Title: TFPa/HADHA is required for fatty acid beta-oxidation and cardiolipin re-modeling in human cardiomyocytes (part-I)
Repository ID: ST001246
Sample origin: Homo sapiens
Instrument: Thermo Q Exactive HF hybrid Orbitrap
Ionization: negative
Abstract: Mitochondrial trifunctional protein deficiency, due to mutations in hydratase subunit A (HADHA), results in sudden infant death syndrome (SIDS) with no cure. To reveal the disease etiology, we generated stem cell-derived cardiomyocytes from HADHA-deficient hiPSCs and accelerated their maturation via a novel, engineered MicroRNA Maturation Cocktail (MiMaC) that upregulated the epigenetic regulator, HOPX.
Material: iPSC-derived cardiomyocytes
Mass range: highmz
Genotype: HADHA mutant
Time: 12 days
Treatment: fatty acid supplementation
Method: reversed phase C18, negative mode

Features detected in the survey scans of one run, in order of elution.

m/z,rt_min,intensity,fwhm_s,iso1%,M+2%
1554.122,6.13,1.0e5,3,74,-
1334.098,6.13,6.2e4,5,94,-
1552.095,6.13,6.1e4,2,102,-
1641.192,6.13,4.3e4,4,68,-
1239.781,6.13,2.4e4,5,87,-
1537.200,6.13,2.2e4,2,113,-
1544.097,6.14,9.2e4,2,82,-
1598.172,6.14,6.4e4,4,109,-
1560.190,6.14,1.6e5,5,-,-
1550.192,6.14,1.2e5,2,87,43
1563.225,6.14,1.2e5,3,-,-
1576.201,6.14,7.3e4,4,-,-
1504.107,6.14,7.1e4,4,66,-
1360.113,6.14,6.8e4,3,88,-
1510.125,6.14,5.6e4,1,-,-
1513.195,6.14,5.1e4,4,-,-
1316.089,6.14,4.5e4,3,76,-
1605.092,6.14,2.3e4,4,70,50
1635.211,6.14,2.2e4,2,-,-
1555.217,6.16,1.9e5,4,88,44
1564.230,6.16,9.9e4,4,50,-
1574.179,6.16,7.2e4,4,87,-
1468.114,6.16,6.9e4,4,69,-
1577.212,6.16,6.2e4,5,48,-
1596.085,6.16,5.1e4,5,80,-
1589.078,6.16,5.1e4,1,-,-
1581.227,6.16,3.1e4,3,-,-
1604.096,6.16,2.9e4,3,-,-
1314.110,6.16,1.4e5,3,19,-
1460.107,6.16,8.8e4,4,85,-
1505.208,6.16,7.3e4,5,-,-
1280.088,6.16,6.3e4,3,78,39
1499.350,6.16,3.9e4,4,-,-
1602.107,6.16,2.9e4,1,-,-
1594.101,6.16,2.6e4,5,107,-
1419.039,6.16,2.4e4,1,-,-
1462.111,6.17,3.9e4,5,-,-
1498.901,6.18,3.7e4,4,-,-
1268.897,6.18,2.5e4,3,-,-
1420.047,6.18,2.5e4,3,-,-
1499.307,6.18,2.2e4,3,-,-
1294.104,6.19,1.2e5,3,113,50
1490.340,6.19,3.9e4,4,100,-
1348.117,6.19,3.7e4,3,74,67
1386.131,6.19,3.6e4,3,111,53
1537.216,6.19,3.4e4,3,-,-
1528.207,6.20,9.9e4,3,-,-
1391.091,6.20,9.1e4,3,102,70
1302.109,6.20,8.9e4,3,91,63
1399.093,6.20,6.5e4,3,94,54
1536.114,6.20,5.4e4,4,95,-
1463.129,6.20,4.6e4,4,-,-
1252.878,6.20,3.1e4,3,-,-
1486.117,6.20,2.8e4,4,-,-
1269.896,6.20,2.5e4,2,-,-
1366.961,6.20,2.2e4,2,-,-
1470.066,6.21,2.3e4,3,88,-
1542.144,6.21,1.7e5,4,54,20
1399.851,6.21,1.6e5,4,40,-
1538.113,6.21,1.4e5,4,82,-
1584.192,6.21,1.3e5,4,88,-
1536.214,6.21,1.0e5,3,-,-
1477.873,6.21,5.4e4,4,89,-
1243.870,6.21,2.8e4,4,94,-
1307.855,6.21,2.8e4,3,-,-
1419.862,6.21,2.8e4,4,-,-
1328.123,6.21,2.8e4,2,-,-
1611.206,6.21,2.4e4,3,-,-
1464.865,6.22,6.0e4,3,40,-
1505.116,6.22,2.3e4,2,-,-
1403.837,6.23,5.3e4,3,52,-
1543.221,6.23,4.4e4,3,147,53
1562.121,6.23,4.3e4,3,108,-
1350.819,6.23,2.5e4,3,-,-
1463.861,6.23,7.6e4,3,-,-
1588.128,6.23,4.7e4,2,95,83
1362.130,6.23,2.8e4,3,91,-
1449.846,6.23,2.4e4,3,108,-
1376.838,6.23,2.4e4,4,-,-
1600.167,6.24,1.3e5,4,106,41
1593.196,6.24,1.0e5,5,55,-
1437.845,6.24,8.8e4,3,90,41
1552.217,6.24,8.4e4,4,130,56
1451.858,6.24,7.5e4,4,62,31
1391.839,6.24,7.5e4,4,85,28
1417.855,6.24,7.0e4,4,76,-
1575.244,6.24,6.8e4,2,115,-
1561.217,6.24,6.2e4,3,-,-
1377.824,6.24,5.9e4,3,76,35
1583.247,6.24,5.7e4,5,-,-
1622.154,6.24,4.5e4,7,-,-
1614.143,6.24,3.8e4,1,-,-
1564.127,6.24,3.6e4,5,68,-
1628.115,6.24,2.9e4,2,82,-
1570.229,6.24,2.3e4,3,76,-
1632.096,6.24,2.2e4,4,49,-
1660.242,6.25,2.4e4,2,110,-
1623.159,6.25,4.0e4,4,-,-
1579.242,6.26,7.2e4,4,36,-
1562.228,6.26,4.8e4,2,85,24
